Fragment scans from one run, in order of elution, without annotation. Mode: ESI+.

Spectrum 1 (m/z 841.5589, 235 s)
<mz_values>432.2719 433.2735 207.0621 690.2290 434.2736 501.3219 793.8568 430.9034 189.1406 299.3726 479.0237 135.0522 248.0930 428.9190 435.2855 209.0860 269.9539 535.2875</mz_values>
<intensity_values>100 15 13 6 5 5 5 5 4 4 4 4 4 4 4 4 4 4</intensity_values>

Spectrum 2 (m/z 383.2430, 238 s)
<mz_values>383.2400 281.1367 240.1306 156.0388 309.1608 113.0211 269.1359 211.0977 169.0488 255.1165 365.2312 241.1404 130.0241 203.0307 188.0216 197.0199 153.0204 198.0864</mz_values>
<intensity_values>100 28 21 17 8 7 7 7 7 6 6 5 5 4 4 4 4 4</intensity_values>

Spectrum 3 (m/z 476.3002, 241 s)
<mz_values>268.1524 212.2045 364.2853 184.1365 181.1559 250.1421 368.1594 332.1554 171.0575 474.2792 321.9434 260.9801 219.0944 269.1597 288.0817 162.9937 278.1404 156.1364</mz_values>
<intensity_values>100 97 59 52 48 41 38 35 34 34 33 31 31 30 30 30 30 29</intensity_values>

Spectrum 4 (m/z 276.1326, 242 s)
<mz_values>276.1293 195.1020 131.0004 156.0355 204.1093 221.0884 184.0469 105.0740 267.1386 186.0933 267.1157 237.0229 91.0528 149.0107 219.0295 147.0542 109.0217 158.9996</mz_values>
<intensity_values>100 12 10 9 5 4 4 4 4 4 4 4 4 4 4 3 3 3</intensity_values>

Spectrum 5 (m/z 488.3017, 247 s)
<mz_values>488.2961 391.2372 486.2807 434.0096 263.1443 486.6693 438.0648 210.1369 116.0733 159.1224 273.1664 304.8986 387.6757 435.0217 383.2028 271.1411 424.7288 179.1212</mz_values>
<intensity_values>100 9 5 4 4 3 3 3 3 3 3 3 3 3 3 3 3 3</intensity_values>

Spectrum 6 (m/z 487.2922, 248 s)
<mz_values>487.2869 391.2453 485.2921 484.7938 444.2959 189.9536 207.0875 407.7968 368.0058 246.1715 119.0859 290.1396 292.8661 485.7733 406.6524 214.9958 312.1855 212.2099</mz_values>
<intensity_values>100 6 5 2 2 2 2 2 2 2 2 2 2 2 2 2 2 2</intensity_values>

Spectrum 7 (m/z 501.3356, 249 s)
<mz_values>501.3301 404.2767 292.1499 405.2825 290.1369 499.3188 386.2599 193.0785 483.3067 278.1333 370.2722 370.8851 301.1536 351.1780 457.1409 287.1324 322.1824 493.0051</mz_values>
<intensity_values>100 9 6 5 5 3 2 2 2 1 1 1 1 1 1 1 1 1</intensity_values>

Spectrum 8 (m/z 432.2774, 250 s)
<mz_values>432.2710 207.0626 356.9927 430.2488 252.1416 109.0732 183.0622 351.1519 393.2184 170.1161 205.0421 271.9865 363.1887 321.1679 323.0391 281.1288 390.9569 318.9218</mz_values>
<intensity_values>100 19 7 7 6 6 6 6 6 5 5 5 5 5 5 5 5 5</intensity_values>

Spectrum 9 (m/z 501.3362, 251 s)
<mz_values>501.3300 404.2762 290.1422 405.2775 499.3098 138.0520 483.3117 292.1514 386.2612 306.1305 195.0980 254.0249 279.0143 406.2809 336.7097 349.2454 307.2265 453.2225</mz_values>
<intensity_values>100 20 6 6 3 3 3 3 3 3 2 2 2 2 2 2 2 2</intensity_values>

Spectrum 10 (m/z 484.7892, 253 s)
<mz_values>370.2377 482.3590 116.0729 303.2547 391.2491 156.0421 482.2997 164.1533 481.3554 410.1738 388.2748 285.2412 447.2985 229.2216 420.7223 282.8928 371.2379 415.8268</mz_values>
<intensity_values>100 49 43 42 37 31 29 26 26 25 24 23 23 23 23 23 22 22</intensity_values>

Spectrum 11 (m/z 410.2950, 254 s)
<mz_values>226.2160 227.2201 142.1206 156.1398 102.0657 169.0456 191.1779 111.0771 125.0997 373.2217 193.0533 323.2209 109.9810 184.1700 359.6587 343.1374 345.9987 374.0332</mz_values>
<intensity_values>100 19 16 13 12 11 10 10 10 9 9 9 9 9 9 8 8 8</intensity_values>

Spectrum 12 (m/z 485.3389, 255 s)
<mz_values>485.3328 483.3191 370.2325 371.2464 388.2805 391.2446 302.8957 388.1520 389.2803 437.1512 449.0756 271.1740 288.8606 380.9491 285.0619 410.0162 373.1716 359.2059</mz_values>
<intensity_values>100 31 16 13 11 10 9 8 8 8 8 7 7 7 7 7 7 7</intensity_values>

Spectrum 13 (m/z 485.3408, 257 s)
<mz_values>370.2327 388.2802 389.2849 483.3216 371.2424 391.2431 181.1688 208.1331 346.2577 281.9362 457.1909 303.1659 311.0006 302.1551 107.9661 436.3154 295.1166 333.0569</mz_values>
<intensity_values>100 92 72 52 33 30 28 23 23 22 21 20 20 19 18 18 17 17</intensity_values>

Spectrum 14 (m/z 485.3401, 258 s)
<mz_values>485.3356 483.3210 370.2351 388.2834 389.2860 371.2385 305.1837 386.2674 452.7603 271.1688 207.1241 256.1634 306.1864 176.0289 263.9702 371.1375 280.1085 371.1643</mz_values>
<intensity_values>100 12 11 8 5 3 3 3 2 2 2 2 2 2 2 2 2 2</intensity_values>

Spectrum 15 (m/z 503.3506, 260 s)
<mz_values>501.3256 292.1484 195.1003 404.2745 501.2777 290.1313 196.1010 265.1233 293.1591 148.0759 194.0889 424.1495 275.1390 392.2402 213.1525 234.1825 281.1520 304.9011</mz_values>
<intensity_values>100 56 40 33 27 26 25 23 20 18 16 16 15 14 13 13 13 13</intensity_values>

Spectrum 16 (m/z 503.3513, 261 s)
<mz_values>503.3455 501.3292 292.1547 488.2978 148.1055 404.2729 195.1020 460.2686 365.1504 480.1494 294.1573 293.1537 362.2714 290.1338 421.1920 114.9182 291.1381 133.0861</mz_values>
<intensity_values>100 73 42 12 11 10 8 8 7 7 7 7 7 7 7 7 7 6</intensity_values>

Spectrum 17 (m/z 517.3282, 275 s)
<mz_values>517.3237 515.3083 261.2176 353.2661 181.0836 278.1369 243.2138 362.8865 480.4956 486.1868 271.1773 191.1486 395.8716 441.1607 387.2764 450.2721 110.0358 261.0506</mz_values>
<intensity_values>100 71 18 14 13 12 10 8 8 8 7 7 7 7 7 7 6 6</intensity_values>

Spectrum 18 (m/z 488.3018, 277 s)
<mz_values>488.2986 485.3296 486.3430 391.2386 391.3005 392.2488 370.2415 350.6983 388.9071 330.2747 430.9892 439.8494 411.1953 429.9200 460.9749 323.9550 484.6569 134.1032</mz_values>
<intensity_values>100 19 17 5 5 4 4 3 3 3 3 3 3 3 3 3 3 3</intensity_values>

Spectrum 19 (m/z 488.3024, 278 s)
<mz_values>488.2974 485.3348 391.2492 486.3401 365.1418 358.6765 388.2798 319.9934 300.8613 290.1504 402.9302 390.3070 460.2279 247.9829 319.8120 393.2499 288.9283 174.1316</mz_values>
<intensity_values>100 15 10 8 7 3 3 3 3 3 3 3 3 3 3 3 3 2</intensity_values>

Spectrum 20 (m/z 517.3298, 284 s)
<mz_values>517.3226 278.1345 515.3091 353.2755 279.1400 181.0822 261.2188 205.1452 322.1322 509.2460 200.0727 229.1529 155.8240 442.4737 161.0989 210.1196 211.0898 350.4187</mz_values>
<intensity_values>100 54 27 12 10 10 10 8 7 7 7 7 7 7 7 7 7 7</intensity_values>

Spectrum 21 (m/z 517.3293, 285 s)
<mz_values>517.3238 278.1353 279.1397 515.3137 471.3234 181.0878 378.0516 230.9547 190.0946 280.1429 481.3027 281.1229 162.0904 177.1163 256.1517 112.1286 449.3393 159.1199</mz_values>
<intensity_values>100 46 16 16 13 12 10 9 8 8 8 8 7 7 7 7 7 7</intensity_values>

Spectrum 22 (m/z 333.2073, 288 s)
<mz_values>246.1593 247.1618 207.0988 333.2028 287.1630 217.0808 206.1306 313.1710 278.1476 263.1562 250.9488 139.0719 188.0770 242.1201 331.1538 173.1295 159.0381 205.0821</mz_values>
<intensity_values>100 31 27 26 11 10 10 7 7 6 6 6 6 5 5 5 5 5</intensity_values>

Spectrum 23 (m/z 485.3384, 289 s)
<mz_values>391.2443 326.1833 303.0316 483.3166 333.1740 439.2517 250.2558 390.2979 478.4380 460.2094 371.1764 268.0989 387.1494 442.2092 319.1601 437.1942 472.5675 236.9926</mz_values>
<intensity_values>100 84 81 76 66 61 60 57 57 55 53 52 52 52 51 48 48 47</intensity_values>

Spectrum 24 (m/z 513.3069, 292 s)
<mz_values>513.3032 278.1352 511.3762 270.1720 509.2501 304.1518 353.1577 153.0249 498.8728 303.0944 471.3125 261.2110 192.0380 133.0865 194.1864 431.4142 265.1329 447.1525</mz_values>
<intensity_values>100 83 35 26 26 22 21 20 20 20 20 19 18 17 17 16 16 16</intensity_values>

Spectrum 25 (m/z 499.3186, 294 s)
<mz_values>499.3172 384.2512 319.1556 385.2619 199.0660 398.6984 358.2768 211.1501 284.0558 231.9168 256.1600 395.4273 125.9940 257.1234 320.1597 340.2609 386.2605 457.7369</mz_values>
<intensity_values>100 23 17 16 15 13 10 10 10 9 9 9 8 8 8 8 8 8</intensity_values>

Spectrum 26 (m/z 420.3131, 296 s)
<mz_values>420.3094 331.1565 355.1870 418.2563 349.1687 252.1387 418.2942 337.1155 340.1582 276.1537 397.1823 150.1024 259.1247 365.1559 101.0033 351.1747 259.0927 291.1352</mz_values>
<intensity_values>100 16 13 12 10 9 8 8 8 7 7 7 7 7 7 7 6 6</intensity_values>

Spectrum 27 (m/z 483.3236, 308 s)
<mz_values>483.3184 386.2688 387.2727 416.2743 206.1154 235.1344 369.1370 369.2440 133.0614 277.1107 340.1186 162.9148 303.1640 244.1561 166.1254 385.0945 256.0754 278.9155</mz_values>
<intensity_values>100 15 6 4 3 3 3 3 3 3 3 2 2 2 2 2 2 2</intensity_values>

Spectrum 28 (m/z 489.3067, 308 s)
<mz_values>489.2999 419.1795 391.2459 487.2707 468.1067 467.2160 486.2812 405.1573 406.1858 292.0565 391.2173 442.2103 245.1426 438.2025 443.1983 432.0514 395.1949 457.8828</mz_values>
<intensity_values>100 55 37 19 18 18 17 17 16 15 15 15 14 14 14 14 13 13</intensity_values>

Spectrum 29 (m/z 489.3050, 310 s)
<mz_values>489.3028 487.2809 451.3447 383.1676 162.0751 392.2373 406.1706 422.4436 406.2393 109.1005 253.1446 379.1393 431.6954 351.1191 317.9673 95.0583 237.2166 418.8361</mz_values>
<intensity_values>100 48 37 35 31 30 28 27 26 26 26 24 24 24 23 23 23 23</intensity_values>

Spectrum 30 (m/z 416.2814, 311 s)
<mz_values>416.2772 371.1875 342.2426 354.2687 356.1028 205.0862 314.0903 176.8911 342.3086 407.1982 335.1603 133.0635 381.0204 50.9918 413.2594 260.1283 307.2042 335.9257</mz_values>
<intensity_values>100 7 5 5 4 4 4 4 4 4 4 4 4 3 3 3 3 3</intensity_values>

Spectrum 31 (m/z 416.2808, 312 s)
<mz_values>416.2769 414.2573 371.1833 372.1874 373.7426 413.2883 291.0863 362.4166 176.0813 288.9297 286.1529 273.2061 333.2068 222.1590 335.1317 402.8420 204.1120 207.1164</mz_values>
<intensity_values>100 21 17 12 12 12 11 11 11 11 10 10 10 9 9 9 9 9</intensity_values>

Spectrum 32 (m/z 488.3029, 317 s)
<mz_values>488.3000 391.2405 405.4818 456.4912 362.1664 458.5043 443.1561 331.1583 293.8954 358.2503 319.1961 391.4536 392.2564 420.1851 484.8755 194.0839 277.1734 475.2192</mz_values>
<intensity_values>100 18 5 5 5 4 4 4 4 4 4 4 4 4 4 4 4 4</intensity_values>

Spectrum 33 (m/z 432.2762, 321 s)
<mz_values>432.2708 414.2606 415.2625 220.0952 180.0973 386.2627 416.2663 265.1080 430.2379 157.0909 411.1430 355.1875 242.1083 134.0593 222.1382 376.8841 155.0699 198.1118</mz_values>
<intensity_values>100 42 18 16 11 9 9 8 7 6 5 5 5 5 5 5 4 4</intensity_values>

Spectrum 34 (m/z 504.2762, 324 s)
<mz_values>504.2712 501.3220 502.2835 307.1819 373.2193 327.3312 328.2534 298.1988 326.1119 369.1558 442.9089 337.1743 426.2761 439.1458 336.0353 367.2124 401.1182 392.2295</mz_values>
<intensity_values>100 10 10 8 7 7 7 6 6 6 6 6 6 6 6 6 6 6</intensity_values>

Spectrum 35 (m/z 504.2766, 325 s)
<mz_values>504.2720 489.2971 446.1387 383.1088 502.2935 318.1621 234.0794 318.2118 416.2092 275.1296 502.2640 433.2715 484.7741 501.3239 421.1600 490.2967 359.2335 437.8893</mz_values>
<intensity_values>100 16 9 8 7 7 6 6 6 6 6 6 6 6 6 6 5 5</intensity_values>

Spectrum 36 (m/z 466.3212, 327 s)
<mz_values>268.1536 466.3164 240.1599 286.1632 116.0722 269.1579 287.1681 241.1680 117.0757 143.1067 163.1512 181.1552 175.2227 189.0689 107.0855 286.2137 105.0915 182.1699</mz_values>
<intensity_values>100 91 50 49 22 21 18 12 10 8 8 8 7 7 6 6 5 5</intensity_values>

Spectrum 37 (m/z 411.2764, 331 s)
<mz_values>281.1365 411.2729 282.1400 371.1602 269.1341 393.2649 394.2572 200.1174 96.0184 194.1752 327.0357 376.2817 260.1635 331.2231 388.9181 127.0751 198.1175 283.1369</mz_values>
<intensity_values>100 94 19 9 7 7 5 4 4 4 4 3 3 3 3 3 3 3</intensity_values>

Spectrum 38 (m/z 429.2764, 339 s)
<mz_values>429.2717 305.1347 397.2485 166.0688 209.0047 396.2909 175.0304 372.2089 180.1025 222.1884 252.3032 220.9385 227.0552 274.1801 297.0453 319.1782 381.2731 387.9301</mz_values>
<intensity_values>100 3 3 3 3 3 3 3 3 3 3 3 3 3 3 3 2 2</intensity_values>

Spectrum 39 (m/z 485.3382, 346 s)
<mz_values>485.3355 388.2811 401.1649 442.1851 483.3196 400.1313 443.1945 212.2013 424.0490 460.2408 455.1581 212.1002 245.2332 261.1119 362.8754 461.7574 471.3112 116.0713</mz_values>
<intensity_values>100 14 14 13 11 11 10 10 10 10 9 9 8 8 8 8 8 8</intensity_values>

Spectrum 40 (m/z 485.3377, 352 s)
<mz_values>485.3362 483.2243 388.2826 389.2850 483.3171 208.1294 371.1656 156.1454 401.1697 373.1636 256.1656 431.0778 288.1701 384.1596 295.1057 210.1148 240.0968 399.1541</mz_values>
<intensity_values>100 45 11 4 4 3 2 2 2 2 2 2 2 2 2 2 2 2</intensity_values>

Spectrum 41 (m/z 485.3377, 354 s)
<mz_values>485.3360 483.2263 388.2806 370.2663 383.1559 483.3245 389.2831 259.1746 305.1828 482.7625 124.9563 163.0503 208.1341 134.0601 476.2375 419.1776 291.1780 226.2179</mz_values>
<intensity_values>100 26 17 5 4 3 3 3 2 2 2 2 2 2 2 2 2 2</intensity_values>

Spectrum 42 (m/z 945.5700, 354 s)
<mz_values>485.3361 486.3394 483.2205 499.3202 943.9938 484.2300 894.2324 181.1225 301.1768 288.9211 401.1565 700.0433 107.9652 543.1901 547.0227 272.1068 824.2673 416.2892</mz_values>
<intensity_values>100 38 22 18 12 9 9 9 8 7 7 7 7 7 7 6 6 6</intensity_values>

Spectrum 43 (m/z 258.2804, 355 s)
<mz_values>258.2793 256.2996 256.2649 215.0147 142.8672 121.1029 164.1472 193.1188 174.0982 188.0236 165.1634 224.1963 133.0988 237.1107 145.0637 207.1714 256.1849 227.1376</mz_values>
<intensity_values>100 16 12 9 8 7 7 7 6 6 6 6 6 6 6 5 5 5</intensity_values>

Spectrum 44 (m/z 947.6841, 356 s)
<mz_values>485.3337 486.3384 943.9723 487.3399 499.3160 693.9916 585.5602 226.9517 597.0709 906.5796 448.2584 501.3077 132.9886 621.4150 305.1859 444.2945 473.3976 841.2634</mz_values>
<intensity_values>100 36 11 9 8 8 8 7 7 7 6 6 6 6 6 6 6 6</intensity_values>

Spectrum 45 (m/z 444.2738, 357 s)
<mz_values>444.2700 441.2606 442.2697 230.1212 385.2581 286.1445 231.1043 441.7713 131.0509 389.7730 191.0919 401.1776 424.1863 304.1435 384.2548 398.1456 416.2814 197.0291</mz_values>
<intensity_values>100 15 10 9 8 6 6 6 6 5 5 5 5 5 5 5 5 4</intensity_values>

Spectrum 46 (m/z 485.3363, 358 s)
<mz_values>485.3349 388.2835 483.2230 389.2833 305.1817 419.1724 401.1654 365.1380 370.2656 424.1779 387.1801 472.9957 426.1929 423.2241 417.2281 390.2769 435.1825 440.6997</mz_values>
<intensity_values>100 18 5 4 4 2 2 2 2 2 2 1 1 1 1 1 1 1</intensity_values>

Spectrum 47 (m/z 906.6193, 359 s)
<mz_values>485.3329 486.3362 444.2721 487.3415 483.3157 445.2711 904.5644 460.2604 488.3378 467.7396 259.1141 298.2801 145.0974 326.9017 755.1940 135.0828 340.2602 485.1288</mz_values>
<intensity_values>100 41 25 19 8 8 7 6 6 6 5 5 5 5 5 5 5 5</intensity_values>

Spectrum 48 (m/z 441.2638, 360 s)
<mz_values>441.2664 384.2482 371.1639 421.2327 397.0981 381.0466 403.2798 199.1631 204.8847 265.1024 288.9213 284.2929 340.2625 417.1832 133.0828 248.1973 357.0598 370.9381</mz_values>
<intensity_values>100 43 19 18 16 15 15 14 14 14 14 14 13 13 13 13 13 13</intensity_values>

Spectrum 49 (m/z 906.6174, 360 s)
<mz_values>485.3345 486.3435 444.2689 903.5687 904.5542 615.0384 127.0380 563.1634 445.2786 452.9640 581.2065 863.7353 212.0404 595.9488 749.9752 237.0864 434.9664 446.2761</mz_values>
<intensity_values>100 35 32 22 16 14 10 10 10 10 9 9 9 9 9 9 8 8</intensity_values>

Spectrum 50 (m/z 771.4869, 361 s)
<mz_values>771.4854 676.3156 184.0614 288.9281 589.1293 702.9267 541.2955 430.8018 643.2402 274.1360 485.3211 457.1322 333.2313 727.3817 324.8900 387.2474 483.2173 668.0308</mz_values>
<intensity_values>100 11 11 11 10 10 10 9 9 9 9 9 9 9 8 8 8 8</intensity_values>

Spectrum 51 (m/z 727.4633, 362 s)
<mz_values>727.4567 415.2636 335.1247 414.2593 586.7607 417.2852 269.0045 419.1861 560.8902 572.7854 336.1181 662.8624 303.1418 547.3215 642.7865 673.0135 707.2173 200.9560</mz_values>
<intensity_values>100 11 10 10 9 8 8 7 7 7 7 7 6 6 6 6 6 6</intensity_values>

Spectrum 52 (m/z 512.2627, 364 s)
<mz_values>512.2604 364.2076 250.1424 501.8147 471.9755 192.9507 410.9809 509.2621 205.1411 510.3092 433.9759 233.1246 324.8439 505.7582 211.1493 510.2525 189.0486 315.1767</mz_values>
<intensity_values>100 46 39 21 20 20 19 19 18 18 18 18 18 17 17 17 16 16</intensity_values>

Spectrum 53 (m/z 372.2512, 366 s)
<mz_values>372.2509 207.1461 305.1261 328.1616 369.2956 177.1570 243.1230 342.0973 281.1844 188.1081 193.1547 117.0212 323.6857 367.1803 266.9650 149.0182 191.1055 365.1508</mz_values>
<intensity_values>100 10 10 9 9 9 9 9 8 8 8 8 8 8 8 8 8 8</intensity_values>

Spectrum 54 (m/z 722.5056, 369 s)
<mz_values>444.2727 483.2309 690.6725 424.9077 199.1434 449.2322 655.0161 441.2924 147.1176 463.3557 478.8161 592.3740 650.2684 244.9758 447.3027 605.7421 247.2044 366.0984</mz_values>
<intensity_values>100 69 65 59 52 52 52 51 50 50 50 50 50 49 49 49 48 48</intensity_values>

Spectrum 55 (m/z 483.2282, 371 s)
<mz_values>483.2259 388.2805 389.2874 131.0474 266.1179 370.2753 481.3535 240.1004 305.1908 299.2007 480.3497 359.2060 282.1882 184.1368 335.9937 138.0513 434.1407 367.1652</mz_values>
<intensity_values>100 9 4 3 2 2 2 2 2 2 1 1 1 1 1 1 1 1</intensity_values>

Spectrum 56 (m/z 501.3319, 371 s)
<mz_values>501.3300 308.1455 303.1667 309.1517 499.2012 262.1424 304.1666 275.1702 193.0847 95.0881 206.1127 197.9014 310.1611 461.9904 499.4006 211.0966 207.0402 165.0816</mz_values>
<intensity_values>100 32 16 14 14 8 5 5 4 4 4 4 4 3 3 3 3 3</intensity_values>

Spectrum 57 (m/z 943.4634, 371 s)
<mz_values>483.2263 485.3347 484.2284 486.3402 485.2292 240.1003 501.3282</mz_values>
<intensity_values>100 76 34 20 8 4 3</intensity_values>

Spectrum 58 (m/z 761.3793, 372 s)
<mz_values>483.2256 484.2294 485.2277 240.1003 241.1021 301.1734 486.3363 485.3339 501.3261</mz_values>
<intensity_values>100 26 12 8 8 5 4 4 3</intensity_values>

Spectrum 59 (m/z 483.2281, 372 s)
<mz_values>483.2267 388.2819 184.1355 481.2672 480.3492 305.1823 281.1894 131.0481 481.3530 185.1328 241.1662 253.1938 156.1391 282.1908 405.9170 389.2849 430.1201 299.1918</mz_values>
<intensity_values>100 7 3 2 2 2 2 2 2 2 1 1 1 1 1 1 1 1</intensity_values>

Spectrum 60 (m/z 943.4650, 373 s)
<mz_values>483.2249 485.3353 484.2310 486.3389 485.2411 501.3272 240.0997 483.3130 487.3402 699.9011 857.8617 106.8989 341.2184 514.2271 485.8427 301.0766 845.8404 892.9713</mz_values>
<intensity_values>100 85 36 34 9 8 7 6 5 5 5 4 4 4 4 4 4 4</intensity_values>

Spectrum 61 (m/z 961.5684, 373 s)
<mz_values>501.3297 502.3315 485.3363 308.1458 503.3405 303.1679 486.3357 487.3396 499.1977</mz_values>
<intensity_values>100 33 17 12 6 5 4 4 3</intensity_values>

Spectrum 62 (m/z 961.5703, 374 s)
<mz_values>501.3302 485.3354 502.3321 486.3410 503.3291 959.9739 304.1684 957.6473 308.1470 484.3182 814.4773 501.4287 445.2728 832.4287 358.3243 553.0758 499.2107 485.4019</mz_values>
<intensity_values>100 40 38 13 7 6 6 5 5 5 4 4 4 4 3 3 3 3</intensity_values>

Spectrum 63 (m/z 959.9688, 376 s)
<mz_values>501.3308 502.3334 485.3364 486.3335 503.3285 501.5822 308.1461 959.9734 481.9128 294.9627 484.2744 432.0748 499.3046 813.7904 296.9001 488.8742 501.5110 226.9510</mz_values>
<intensity_values>100 39 35 27 14 11 10 10 9 8 8 8 7 7 7 7 7 7</intensity_values>

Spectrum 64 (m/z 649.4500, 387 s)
<mz_values>649.4474 255.0910 226.8922 417.1227 359.1311 254.8750 363.1581 158.9580 143.1126 213.2012 589.1201 329.2373 395.8149 567.3033 269.1221 339.2957 537.1560 575.1882</mz_values>
<intensity_values>100 14 12 11 11 10 10 10 10 10 10 9 9 9 9 9 9 9</intensity_values>

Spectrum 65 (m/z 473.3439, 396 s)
<mz_values>473.3442 396.3778 471.7251 375.2639 403.1718 344.1884 408.7052 451.1586 136.9325 176.9984 423.7449 470.2957 226.9524 297.1408 392.1503 271.2058 301.1432 449.1154</mz_values>
<intensity_values>100 10 10 9 9 9 9 9 8 8 8 8 8 8 8 8 8 8</intensity_values>

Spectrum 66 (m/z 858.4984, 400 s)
<mz_values>398.2669 399.2674 483.2243 485.3341 484.2129 301.1096 721.8206 343.0350 544.8504 468.3618 486.3343 743.7477 663.4549 323.1761 176.0291 217.0721 479.3155 692.7281</mz_values>
<intensity_values>100 31 13 9 8 7 6 6 6 6 6 6 5 5 5 5 5 5</intensity_values>

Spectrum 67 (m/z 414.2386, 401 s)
<mz_values>414.2395 152.0757 137.0423 397.2906 287.1499 367.8882 346.9561 337.2331 294.1855 383.1372 131.0461 159.0992 301.1750 162.9344 209.0533 333.4110 337.2076 371.1643</mz_values>
<intensity_values>100 8 8 8 7 7 7 7 6 6 6 6 6 6 6 6 6 5</intensity_values>

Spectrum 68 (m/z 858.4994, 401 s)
<mz_values>398.2659 399.2658 483.2308 400.2690 401.2705 485.3372 779.0320 802.7125 555.8757 261.1113 570.9131 840.8240 855.6129 486.3402 226.9622 620.8386 252.7458 306.9903</mz_values>
<intensity_values>100 23 20 8 8 8 7 6 6 6 6 6 6 5 5 5 5 5</intensity_values>

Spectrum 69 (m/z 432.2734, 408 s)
<mz_values>432.2722 220.0946 391.2423 207.0643 226.9530 248.1976 430.3841 392.2473 218.0915 290.7646 400.3848 311.7701 134.0996 376.2870 259.1528 105.0699 225.0779 293.1445</mz_values>
<intensity_values>100 15 9 8 5 5 4 4 4 4 3 3 3 3 3 3 3 3</intensity_values>

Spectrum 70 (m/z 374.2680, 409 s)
<mz_values>374.2670 358.2735 182.1231 309.7742 183.0696 134.0673 207.1066 139.1111 331.1683 271.1270 323.1534 356.3877 269.9651 330.2745 295.1785 359.2859 164.1057 283.1137</mz_values>
<intensity_values>100 13 12 11 10 9 9 9 9 9 8 8 8 8 8 8 8 8</intensity_values>

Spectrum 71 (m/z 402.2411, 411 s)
<mz_values>402.2396 399.2537 323.2572 305.0992 327.0281 170.1153 356.0835 192.0590 332.1938 400.2741 207.0235 216.9159 375.1123 399.1896</mz_values>
<intensity_values>100 8 7 7 7 6 6 5 5 5 5 5 5 3</intensity_values>

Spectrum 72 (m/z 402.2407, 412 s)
<mz_values>402.2400 135.1175 276.0966 203.0885 399.2617 356.8684 385.1791 361.0794 96.0842 197.9045 299.1916 359.1235 358.2153 57.0610 203.0431 283.2541 400.3008 293.1818</mz_values>
<intensity_values>100 10 10 9 9 9 9 8 8 8 8 8 8 7 7 7 7 6</intensity_values>

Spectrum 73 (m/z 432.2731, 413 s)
<mz_values>432.2728 430.3910 220.0940 360.2896 207.0662 311.2976 111.1183 279.0902 138.1317 310.6711 430.2241 274.1164 359.8478 285.1057 158.9705 161.0899 300.9080 313.3070</mz_values>
<intensity_values>100 24 16 7 6 6 6 6 6 6 6 5 5 5 5 5 5 5</intensity_values>

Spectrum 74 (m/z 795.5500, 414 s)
<mz_values>432.2730 386.2657 433.2771 387.2690 220.0915 406.2461 133.9796 434.2780 414.2623 432.8568 401.3044 402.2736 459.2918 241.0707 231.1135 248.1974 360.2554 135.0041</mz_values>
<intensity_values>100 49 48 24 19 12 10 8 8 7 7 6 6 6 6 6 6 6</intensity_values>

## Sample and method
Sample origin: Cyanobacteria
Mass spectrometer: maXis
Preparation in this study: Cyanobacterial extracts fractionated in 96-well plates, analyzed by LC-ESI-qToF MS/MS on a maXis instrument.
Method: LC-ESI-qToF MS/MS, maXis
Data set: Cyanobacteria
